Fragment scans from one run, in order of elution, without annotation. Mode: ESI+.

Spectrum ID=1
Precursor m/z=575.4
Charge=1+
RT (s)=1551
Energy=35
Peak m/z,I(rel) [%]
283.2,5
409.3,7
411.3,7
413.3,40
414.4,11
419.3,5
437.2,21
455.2,5
508.5,8
525.4,24
526.4,14
541.4,10
543.4,100
544.4,31
556.3,7
557.3,21
558.4,27
559.4,15

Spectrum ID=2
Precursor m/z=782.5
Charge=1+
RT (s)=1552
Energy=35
Peak m/z,I(rel) [%]
470.7,9
471.4,21
472.4,11
473.5,11
530.2,9
582.6,13
692.4,9
709.4,10
744.6,11
745.6,10
746.6,13
747.5,11
752.6,13
762.4,100
763.5,90
764.5,92
765.5,55
766.6,21

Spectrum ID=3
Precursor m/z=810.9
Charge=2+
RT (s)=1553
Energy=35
Peak m/z,I(rel) [%]
665.9,21
666.6,12
680.1,100
681.1,17
722.3,10
723.1,18
727.6,12
736.4,84
737.1,86
788.1,25
789.0,11
793.6,17
994.6,9
1065.6,17
1164.5,28
1165.6,23
1221.6,17
1222.6,7

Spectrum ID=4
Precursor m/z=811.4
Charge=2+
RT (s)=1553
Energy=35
Peak m/z,I(rel) [%]
665.9,14
666.6,16
680.1,100
681.0,22
722.7,23
727.7,11
736.4,100
737.1,92
738.0,10
788.2,33
789.1,7
793.4,13
1065.5,14
1164.6,29
1165.6,20
1166.5,7
1221.6,14
1222.6,9

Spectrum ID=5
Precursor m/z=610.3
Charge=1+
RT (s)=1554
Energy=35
Peak m/z,I(rel) [%]
195.2,17
224.2,4
236.2,7
365.2,11
366.3,4
368.3,9
397.2,100
398.3,26
436.2,15
448.3,89
449.3,25
450.2,4
577.3,27
578.4,9
591.3,3
592.4,8
593.4,6

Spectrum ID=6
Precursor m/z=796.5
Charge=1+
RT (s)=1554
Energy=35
Peak m/z,I(rel) [%]
470.7,4
471.4,6
472.4,6
512.5,12
513.6,3
544.4,4
746.6,20
747.6,11
762.5,14
763.6,9
764.6,100
765.6,41
776.7,5
777.6,9
778.5,11
779.5,8

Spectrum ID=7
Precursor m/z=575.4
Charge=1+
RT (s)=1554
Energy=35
Peak m/z,I(rel) [%]
393.2,7
409.5,7
411.5,9
413.2,36
414.2,7
419.3,6
437.4,16
469.3,6
507.4,7
525.4,23
526.4,14
527.3,6
541.5,7
543.3,100
544.4,36
556.6,13
557.5,22
558.5,35

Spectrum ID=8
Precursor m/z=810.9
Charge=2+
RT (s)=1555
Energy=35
Peak m/z,I(rel) [%]
666.2,20
680.1,59
681.2,10
722.6,16
736.7,100
737.6,15
788.1,16
788.9,6
793.2,10
794.1,6
994.5,6
1065.4,8
1066.5,5
1164.6,21
1165.6,13
1166.7,5
1221.6,8
1222.6,6

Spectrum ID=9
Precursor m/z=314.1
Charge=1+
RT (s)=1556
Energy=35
Peak m/z,I(rel) [%]
145.1,8
177.1,100
178.1,9

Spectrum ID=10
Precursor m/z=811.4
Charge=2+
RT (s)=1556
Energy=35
Peak m/z,I(rel) [%]
666.1,17
680.1,50
681.1,14
722.7,12
728.2,5
736.6,100
737.6,26
788.1,14
793.7,6
994.6,4
1065.4,7
1066.6,4
1164.6,17
1165.5,13
1166.6,5
1221.6,6
1222.6,5

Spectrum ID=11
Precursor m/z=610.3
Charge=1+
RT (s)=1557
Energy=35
Peak m/z,I(rel) [%]
195.1,17
236.2,7
365.2,13
366.4,4
368.3,10
396.4,6
397.3,96
398.3,25
413.3,4
435.4,4
436.3,13
448.3,100
449.2,20
450.2,5
577.3,21
578.4,8
592.5,10
593.5,5

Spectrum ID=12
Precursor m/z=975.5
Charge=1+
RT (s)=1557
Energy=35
Peak m/z,I(rel) [%]
287.3,29
381.2,43
399.4,100
417.2,55
435.1,60
491.4,29
508.3,33
561.2,30
597.2,50
631.2,55
649.2,55
667.1,30
668.0,41
811.3,96
829.0,68
922.8,30
934.3,34
950.0,35

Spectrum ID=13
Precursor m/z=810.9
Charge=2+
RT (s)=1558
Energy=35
Peak m/z,I(rel) [%]
666.2,38
680.1,99
681.0,21
722.5,18
723.3,8
727.7,13
736.3,80
737.0,100
738.1,8
788.2,21
789.3,9
793.9,11
994.6,10
1065.5,16
1164.6,32
1165.5,25
1221.6,13
1222.6,8

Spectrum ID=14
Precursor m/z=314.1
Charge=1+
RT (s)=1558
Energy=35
Peak m/z,I(rel) [%]
145.0,8
177.1,100
178.2,10

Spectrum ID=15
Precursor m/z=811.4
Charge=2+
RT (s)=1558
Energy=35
Peak m/z,I(rel) [%]
666.1,16
667.0,4
680.1,64
681.1,15
722.6,16
727.7,7
736.6,100
737.6,21
788.2,19
789.2,6
793.3,6
994.5,7
1065.5,8
1066.6,5
1164.6,19
1165.5,16
1221.5,8
1222.5,6

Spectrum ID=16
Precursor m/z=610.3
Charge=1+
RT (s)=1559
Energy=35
Peak m/z,I(rel) [%]
195.0,16
224.2,4
236.2,9
365.3,8
366.4,4
368.3,9
395.3,3
397.2,100
398.2,22
399.3,4
434.3,3
436.2,11
448.3,88
449.3,24
450.3,3
577.3,24
578.4,7
592.4,6

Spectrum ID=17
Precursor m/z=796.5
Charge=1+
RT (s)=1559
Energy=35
Peak m/z,I(rel) [%]
471.4,3
473.4,3
512.4,15
513.4,5
543.6,3
544.5,10
545.5,4
746.6,14
747.5,13
748.7,5
762.5,13
764.4,100
765.5,42
776.5,15
777.5,17
778.6,14
779.6,8

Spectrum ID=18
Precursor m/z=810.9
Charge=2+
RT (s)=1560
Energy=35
Peak m/z,I(rel) [%]
666.0,17
680.1,66
681.1,9
722.5,17
727.8,6
736.6,100
737.6,24
788.1,17
789.0,6
793.7,6
994.5,7
1065.5,8
1066.5,5
1164.6,17
1165.6,11
1166.7,5
1221.5,7
1222.6,8

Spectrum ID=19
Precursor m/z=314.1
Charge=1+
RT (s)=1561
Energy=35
Peak m/z,I(rel) [%]
145.1,9
177.1,100
178.1,9

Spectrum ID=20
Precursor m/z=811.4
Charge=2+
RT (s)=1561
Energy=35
Peak m/z,I(rel) [%]
538.4,4
666.1,18
667.2,4
680.0,61
681.0,12
722.7,18
728.5,6
736.6,100
737.5,23
788.0,16
793.4,6
794.2,4
994.5,6
1065.5,6
1164.5,16
1165.6,13
1221.6,5
1222.7,7

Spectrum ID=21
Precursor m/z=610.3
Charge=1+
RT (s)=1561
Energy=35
Peak m/z,I(rel) [%]
195.1,16
236.2,7
365.3,14
366.4,4
368.2,9
397.2,100
398.3,25
434.2,3
436.1,12
437.3,3
448.3,97
449.2,24
450.3,4
577.3,23
578.4,8
592.5,5
593.4,4

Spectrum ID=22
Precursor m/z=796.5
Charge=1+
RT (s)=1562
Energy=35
Peak m/z,I(rel) [%]
471.3,7
472.4,3
473.3,8
512.4,18
513.3,4
544.4,11
746.6,14
747.5,8
748.5,4
762.5,13
764.4,100
765.5,36
766.5,4
776.4,7
777.5,13
778.5,12
779.6,9

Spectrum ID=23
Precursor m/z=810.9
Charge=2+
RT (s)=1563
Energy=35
Peak m/z,I(rel) [%]
666.2,21
671.5,5
680.1,65
681.1,9
722.8,15
723.6,5
728.1,6
736.6,100
737.6,23
788.1,19
791.6,8
793.8,6
994.6,8
1065.5,10
1164.6,19
1165.6,14
1221.6,8
1223.5,5

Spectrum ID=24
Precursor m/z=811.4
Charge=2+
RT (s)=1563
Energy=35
Peak m/z,I(rel) [%]
665.9,16
666.7,14
679.9,45
680.6,50
722.4,11
723.2,18
727.8,8
736.4,76
737.1,100
738.1,7
788.2,25
792.9,9
793.7,11
1065.5,10
1164.6,21
1165.6,17
1221.6,10
1222.8,9

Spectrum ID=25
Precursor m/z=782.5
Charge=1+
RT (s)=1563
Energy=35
Peak m/z,I(rel) [%]
471.3,33
472.3,24
473.3,15
488.3,10
530.4,24
582.4,56
583.4,20
692.5,11
693.5,12
736.4,22
744.5,12
746.5,54
747.5,32
762.6,89
763.7,63
764.5,100
765.5,80
766.6,34

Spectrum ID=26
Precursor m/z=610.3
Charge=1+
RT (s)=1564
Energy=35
Peak m/z,I(rel) [%]
195.2,14
236.2,7
365.2,14
366.3,5
368.3,11
397.2,100
398.2,23
399.4,4
436.3,12
448.3,99
449.2,22
577.3,22
578.3,8
592.4,5
593.4,5

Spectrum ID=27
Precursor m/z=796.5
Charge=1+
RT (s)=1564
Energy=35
Peak m/z,I(rel) [%]
471.4,7
472.4,5
473.3,9
512.4,20
513.3,4
543.4,6
544.4,16
746.5,14
747.7,10
762.4,11
763.8,12
764.5,100
765.5,61
776.5,6
777.5,7
778.5,12
779.5,8
780.7,4

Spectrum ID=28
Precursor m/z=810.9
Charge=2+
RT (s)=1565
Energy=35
Peak m/z,I(rel) [%]
665.9,9
666.6,9
679.9,33
680.5,33
722.6,13
727.8,6
736.6,100
737.7,21
787.8,9
788.6,9
792.8,6
793.6,9
994.5,4
1065.6,8
1164.6,20
1165.6,9
1221.6,7
1222.6,6

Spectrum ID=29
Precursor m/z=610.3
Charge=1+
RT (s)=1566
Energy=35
Peak m/z,I(rel) [%]
195.1,12
236.2,9
365.3,10
366.3,3
368.4,9
397.2,100
398.3,20
436.2,13
437.2,3
448.3,89
449.3,20
450.3,4
577.3,20
578.3,8
592.4,6
593.5,7

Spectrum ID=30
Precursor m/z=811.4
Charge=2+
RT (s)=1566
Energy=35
Peak m/z,I(rel) [%]
666.2,21
667.1,8
680.1,92
681.1,19
722.4,15
723.2,12
727.8,10
736.5,100
737.1,85
738.1,12
788.1,23
793.3,12
994.5,8
1065.5,14
1164.5,23
1165.5,18
1221.6,13
1222.6,9

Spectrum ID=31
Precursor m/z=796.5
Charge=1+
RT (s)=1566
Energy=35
Peak m/z,I(rel) [%]
471.2,6
472.3,4
473.3,7
512.5,13
513.5,4
543.4,8
544.5,7
746.5,8
747.7,7
762.5,8
764.4,100
765.6,30
776.5,4
778.5,5
779.5,6

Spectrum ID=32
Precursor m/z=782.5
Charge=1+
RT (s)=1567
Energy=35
Peak m/z,I(rel) [%]
455.4,10
471.3,28
472.4,24
473.3,14
530.3,16
582.4,43
583.4,17
736.6,17
745.8,10
746.5,39
747.5,23
748.5,8
754.4,11
762.5,47
763.5,44
764.6,100
765.6,79
766.6,24

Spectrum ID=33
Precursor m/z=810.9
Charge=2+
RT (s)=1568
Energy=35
Peak m/z,I(rel) [%]
666.0,19
680.1,65
681.1,11
722.6,14
723.6,6
727.8,6
736.6,100
737.5,24
788.2,17
789.2,7
793.7,8
1065.6,10
1066.6,8
1164.6,21
1165.6,13
1166.6,6
1221.7,9
1222.6,6

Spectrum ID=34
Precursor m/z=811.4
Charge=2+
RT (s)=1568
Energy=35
Peak m/z,I(rel) [%]
665.8,10
666.6,11
680.1,56
681.2,15
722.6,13
723.6,5
728.4,8
736.6,100
737.6,18
788.1,16
789.1,6
793.4,5
794.1,5
1065.6,7
1164.5,16
1165.6,10
1221.6,7
1222.6,7

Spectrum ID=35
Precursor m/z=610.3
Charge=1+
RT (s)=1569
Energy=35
Peak m/z,I(rel) [%]
195.2,14
236.3,9
365.3,14
368.2,11
395.3,3
397.3,93
398.3,26
436.1,13
437.2,3
448.2,100
449.3,25
450.4,5
577.4,24
578.4,8
592.4,7
593.4,5

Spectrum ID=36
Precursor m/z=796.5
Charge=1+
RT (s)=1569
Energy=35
Peak m/z,I(rel) [%]
471.3,5
472.4,4
473.3,9
512.4,15
513.4,9
543.4,8
544.5,9
746.5,6
747.6,9
762.5,10
764.4,100
765.5,39
777.6,5
778.6,8
779.6,6

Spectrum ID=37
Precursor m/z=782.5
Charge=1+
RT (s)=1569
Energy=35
Peak m/z,I(rel) [%]
454.5,15
455.4,8
470.5,9
471.3,34
472.4,30
473.4,16
530.4,10
582.5,49
583.5,15
693.6,9
736.5,10
746.6,25
747.6,19
762.5,43
763.5,30
764.5,100
765.5,57
766.6,24

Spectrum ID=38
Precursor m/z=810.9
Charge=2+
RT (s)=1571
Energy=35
Peak m/z,I(rel) [%]
666.1,21
667.1,9
679.8,63
680.6,47
722.6,23
727.8,16
736.4,100
737.1,88
738.2,11
787.9,17
788.5,13
793.2,17
1065.5,13
1066.6,8
1164.5,29
1165.5,20
1221.6,13
1222.6,12

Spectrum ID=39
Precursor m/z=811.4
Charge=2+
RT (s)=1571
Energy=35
Peak m/z,I(rel) [%]
666.2,18
680.1,56
681.0,13
722.7,17
727.7,5
736.6,100
737.5,24
788.2,21
793.1,8
794.3,5
994.6,4
1065.4,7
1066.6,4
1164.6,19
1165.6,12
1166.7,4
1221.6,9
1222.6,5

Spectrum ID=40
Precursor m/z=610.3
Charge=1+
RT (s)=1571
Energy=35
Peak m/z,I(rel) [%]
195.1,16
224.2,4
236.3,7
365.2,13
366.3,4
368.2,12
395.5,3
396.6,8
397.3,100
398.3,25
436.3,14
437.3,3
448.2,100
449.3,30
577.4,27
578.3,10
592.3,6
593.4,4

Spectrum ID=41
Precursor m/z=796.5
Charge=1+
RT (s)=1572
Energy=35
Peak m/z,I(rel) [%]
471.3,3
473.2,11
474.5,4
512.5,27
513.5,8
526.2,4
543.3,6
544.4,14
746.5,7
747.5,6
762.4,14
764.0,24
764.6,100
765.6,42
776.4,9
777.6,9
778.8,7
779.7,8

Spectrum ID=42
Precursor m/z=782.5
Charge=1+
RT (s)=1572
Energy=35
Peak m/z,I(rel) [%]
443.3,12
454.4,16
471.3,58
472.4,56
473.3,14
532.5,12
582.4,32
692.4,36
693.4,24
694.5,12
736.5,12
746.6,22
747.5,24
762.5,68
763.4,58
764.5,100
765.5,67
766.5,26

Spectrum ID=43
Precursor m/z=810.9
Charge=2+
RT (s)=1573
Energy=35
Peak m/z,I(rel) [%]
665.9,13
666.7,9
679.9,36
680.6,36
722.5,10
727.6,6
736.6,100
737.6,16
788.1,17
793.3,5
994.5,4
1065.5,8
1066.5,5
1164.6,17
1165.6,10
1166.5,5
1221.6,9
1222.6,8

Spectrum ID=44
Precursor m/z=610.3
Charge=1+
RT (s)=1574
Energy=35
Peak m/z,I(rel) [%]
195.1,15
196.3,3
236.2,6
365.2,12
366.4,4
368.3,9
397.2,100
398.3,22
436.3,14
437.2,4
448.3,98
449.3,21
450.4,3
577.3,26
578.3,8
592.4,4
593.5,4

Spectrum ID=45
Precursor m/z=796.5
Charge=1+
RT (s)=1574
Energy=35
Peak m/z,I(rel) [%]
472.5,4
473.4,7
474.4,4
512.4,30
513.5,10
543.4,5
544.5,14
545.5,4
746.6,9
747.5,10
762.4,13
763.8,13
764.6,100
765.5,44
776.5,16
777.6,12
778.6,9
779.6,7

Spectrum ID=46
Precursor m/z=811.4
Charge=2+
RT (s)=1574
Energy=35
Peak m/z,I(rel) [%]
666.1,15
667.1,4
679.9,34
680.6,28
722.7,15
727.7,4
736.7,100
737.6,17
788.1,17
789.0,5
793.1,8
994.5,5
1065.5,7
1066.6,4
1164.5,18
1165.6,13
1221.7,7
1222.6,6

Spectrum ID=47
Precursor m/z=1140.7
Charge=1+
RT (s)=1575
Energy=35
Peak m/z,I(rel) [%]
1010.5,6
1053.6,4
1054.6,3
1081.6,100
1082.7,56
1083.7,23
1084.7,9
1121.6,43
1122.6,27
1123.8,5

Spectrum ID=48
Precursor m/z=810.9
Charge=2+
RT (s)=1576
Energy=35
Peak m/z,I(rel) [%]
666.1,20
667.0,6
680.1,67
681.1,13
722.4,13
723.1,17
736.6,100
737.5,19
788.1,20
789.2,4
793.2,8
994.5,5
1065.5,11
1164.6,20
1165.6,14
1166.5,4
1221.6,10
1222.7,6

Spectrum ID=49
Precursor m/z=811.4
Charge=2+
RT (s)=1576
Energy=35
Peak m/z,I(rel) [%]
666.1,15
667.0,4
680.2,53
681.1,9
722.7,14
727.7,5
736.6,100
737.7,20
788.1,16
793.2,5
794.2,6
994.5,4
1065.5,8
1066.5,6
1164.6,16
1165.6,11
1221.6,7
1222.6,5

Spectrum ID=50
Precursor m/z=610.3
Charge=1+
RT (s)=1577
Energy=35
Peak m/z,I(rel) [%]
195.1,14
236.3,8
365.2,11
366.3,4
368.3,11
397.3,100
398.3,25
399.4,4
434.2,3
436.2,13
437.3,3
448.3,93
449.3,23
450.3,5
577.4,25
578.3,10
592.3,5
593.4,4

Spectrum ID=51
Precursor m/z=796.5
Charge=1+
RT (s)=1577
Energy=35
Peak m/z,I(rel) [%]
471.5,3
473.3,5
512.4,19
513.4,7
526.4,4
543.5,14
544.6,13
746.6,8
747.6,8
748.5,4
762.5,17
763.8,18
764.6,100
765.5,44
776.6,6
777.5,6
778.7,5
779.6,6

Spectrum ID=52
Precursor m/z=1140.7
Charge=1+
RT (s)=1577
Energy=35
Peak m/z,I(rel) [%]
1010.7,3
1053.4,3
1081.6,100
1082.6,56
1083.7,23
1084.6,4
1111.8,5
1121.7,37
1122.7,23
1123.7,7

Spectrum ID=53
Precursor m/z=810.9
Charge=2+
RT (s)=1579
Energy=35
Peak m/z,I(rel) [%]
666.1,34
679.8,65
680.6,53
722.3,14
723.2,16
727.7,8
736.4,100
737.0,69
737.6,38
788.2,30
793.8,10
994.5,7
1065.4,17
1066.4,10
1164.6,28
1165.5,24
1221.6,12
1222.7,11

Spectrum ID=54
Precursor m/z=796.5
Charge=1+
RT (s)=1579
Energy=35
Peak m/z,I(rel) [%]
471.3,4
473.4,5
512.5,8
513.5,4
526.5,5
543.4,12
544.5,5
746.7,5
747.6,4
762.5,13
764.4,100
765.4,37
776.5,3
777.5,4
778.5,5
779.5,5

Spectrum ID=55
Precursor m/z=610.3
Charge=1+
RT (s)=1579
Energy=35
Peak m/z,I(rel) [%]
195.1,14
236.3,8
365.2,15
366.3,3
368.2,10
369.2,4
395.3,3
397.2,94
398.3,23
436.2,12
448.3,100
449.3,25
450.2,4
577.3,23
578.3,7
592.3,6
593.4,4

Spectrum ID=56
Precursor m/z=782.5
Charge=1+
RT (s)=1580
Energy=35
Peak m/z,I(rel) [%]
470.4,11
471.3,42
472.3,41
473.4,10
532.4,13
582.4,61
583.5,19
692.4,56
693.5,31
694.5,10
736.5,15
746.5,23
747.5,19
762.4,97
763.5,79
764.5,100
765.6,53
766.5,28

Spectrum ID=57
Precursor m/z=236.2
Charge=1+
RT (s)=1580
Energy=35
Peak m/z,I(rel) [%]
86.1,100
87.1,6

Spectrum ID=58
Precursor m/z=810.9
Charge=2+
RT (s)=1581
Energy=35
Peak m/z,I(rel) [%]
666.1,17
680.1,54
681.1,13
722.6,16
727.6,5
736.7,100
737.7,23
788.1,18
789.0,4
793.1,7
793.9,7
994.7,4
1065.6,9
1164.6,16
1165.6,11
1166.7,6
1221.6,8
1222.6,7

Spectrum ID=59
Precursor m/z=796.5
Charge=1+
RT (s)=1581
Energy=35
Peak m/z,I(rel) [%]
471.3,5
473.4,7
512.4,11
513.5,4
526.6,4
543.4,12
544.4,8
746.5,5
747.5,10
762.5,14
763.8,16
764.5,100
765.6,45
777.6,4
778.6,5
779.5,5

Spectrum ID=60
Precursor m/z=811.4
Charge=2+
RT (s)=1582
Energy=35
Peak m/z,I(rel) [%]
665.8,10
666.5,8
680.1,59
681.1,10
722.6,12
728.0,5
736.6,100
737.6,20
788.1,20
789.1,5
793.2,10
794.1,5
994.5,6
1065.6,11
1066.6,5
1164.5,19
1165.5,13
1221.7,7

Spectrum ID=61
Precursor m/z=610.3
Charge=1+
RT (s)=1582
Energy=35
Peak m/z,I(rel) [%]
195.1,15
236.2,8
365.3,13
366.4,4
368.2,11
397.2,100
398.3,25
436.3,14
437.3,4
448.3,89
449.3,20
450.4,5
577.3,22
578.3,7
591.3,4
592.3,5
593.4,4

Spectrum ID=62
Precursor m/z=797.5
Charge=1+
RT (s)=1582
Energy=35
Peak m/z,I(rel) [%]
473.3,7
474.3,3
512.3,10
513.5,5
543.5,11
544.6,7
746.6,5
747.4,6
764.4,100
765.5,38
766.5,9
778.6,5
779.5,6

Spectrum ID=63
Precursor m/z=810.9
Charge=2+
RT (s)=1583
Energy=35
Peak m/z,I(rel) [%]
666.1,15
679.8,40
680.6,29
722.7,17
728.1,6
736.7,100
737.6,25
788.1,16
793.1,7
794.1,4
994.4,4
1065.5,8
1066.4,6
1164.6,17
1165.6,14
1166.6,5
1221.6,10
1222.6,5

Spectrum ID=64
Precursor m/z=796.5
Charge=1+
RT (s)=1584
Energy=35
Peak m/z,I(rel) [%]
471.4,6
472.4,5
473.4,4
512.4,18
513.4,7
543.6,6
544.5,9
745.7,5
746.7,7
747.6,8
762.6,26
763.6,20
764.5,100
765.5,43
776.6,6
777.6,8
778.6,6
779.6,7

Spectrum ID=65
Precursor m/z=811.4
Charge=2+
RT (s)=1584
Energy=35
Peak m/z,I(rel) [%]
666.2,24
679.9,49
680.6,54
681.5,9
722.6,32
727.8,11
736.4,100
737.1,91
738.0,8
788.0,18
788.7,14
793.6,16
994.5,8
1065.5,15
1164.6,28
1165.6,17
1221.6,12
1222.6,10

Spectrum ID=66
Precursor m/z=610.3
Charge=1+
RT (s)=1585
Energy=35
Peak m/z,I(rel) [%]
174.2,4
195.2,16
224.2,4
236.2,7
365.2,14
366.2,6
368.2,11
397.3,100
398.3,23
399.3,4
436.2,16
437.3,4
448.3,97
449.3,25
577.3,23
578.3,8
592.4,4
593.5,5

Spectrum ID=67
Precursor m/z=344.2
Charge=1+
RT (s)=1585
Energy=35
Peak m/z,I(rel) [%]
145.1,7
177.1,100
178.1,9

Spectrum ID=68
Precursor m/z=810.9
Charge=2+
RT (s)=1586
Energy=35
Peak m/z,I(rel) [%]
665.9,18
666.6,18
679.9,55
680.6,60
722.7,24
727.7,9
736.5,100
737.1,91
738.1,9
787.9,14
788.5,14
793.1,10
994.5,7
1065.6,14
1164.6,32
1165.6,19
1221.7,17
1222.5,9

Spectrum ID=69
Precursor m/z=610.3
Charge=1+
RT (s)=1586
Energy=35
Peak m/z,I(rel) [%]
195.2,15
236.2,7
365.2,13
368.1,10
397.2,100
398.3,20
436.2,13
437.3,4
448.3,89
449.3,19
450.3,3
577.3,23
578.4,8
592.5,4
593.4,4

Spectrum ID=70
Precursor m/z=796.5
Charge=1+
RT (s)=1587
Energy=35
Peak m/z,I(rel) [%]
471.2,8
472.4,10
473.4,6
512.4,15
513.4,5
543.6,8
544.6,6
745.4,6
746.5,9
747.5,10
762.4,37
763.6,36
764.6,100
765.6,46
776.5,5
777.7,6
778.7,10
779.7,10

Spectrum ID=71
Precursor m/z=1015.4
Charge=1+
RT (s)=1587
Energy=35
Peak m/z,I(rel) [%]
597.3,23
615.2,16
633.2,16
743.1,33
761.2,78
771.3,28
787.1,30
788.1,34
789.2,71
805.2,18
806.2,34
807.1,100
980.3,17
981.2,87
982.3,17
997.2,14
998.3,17
999.4,32

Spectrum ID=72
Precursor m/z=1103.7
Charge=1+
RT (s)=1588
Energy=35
Peak m/z,I(rel) [%]
339.2,9
485.3,11
486.4,14
607.4,9
632.4,7
647.3,18
648.3,8
665.3,100
666.4,44
667.4,9
834.3,7
892.5,15
893.5,9
1043.5,50
1044.6,21
1045.6,8
1083.7,25
1084.7,17

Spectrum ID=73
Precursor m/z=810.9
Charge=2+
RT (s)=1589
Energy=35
Peak m/z,I(rel) [%]
665.9,19
666.5,16
679.9,60
680.6,56
722.7,32
727.6,8
736.4,94
737.1,100
787.9,13
788.6,16
793.1,13
794.0,8
1065.6,14
1066.5,8
1164.6,27
1165.6,22
1221.6,16
1222.8,7

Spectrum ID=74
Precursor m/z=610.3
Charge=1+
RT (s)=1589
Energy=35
Peak m/z,I(rel) [%]
174.2,3
195.0,15
236.2,9
365.3,12
366.3,5
368.2,11
397.3,100
398.4,25
399.3,4
436.2,11
448.3,98
449.3,20
450.3,4
577.3,21
578.4,7
592.4,3
593.5,3

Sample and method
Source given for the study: Solanum melongena
MS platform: LTQ-FT (Thermo Fisher Scientific)
Sample: organism: Solanum melongena; tissue: peel of fruit; cultivar: Senryounigou
Study: Comparison of metabolites among eggplant fruit tissues
Repository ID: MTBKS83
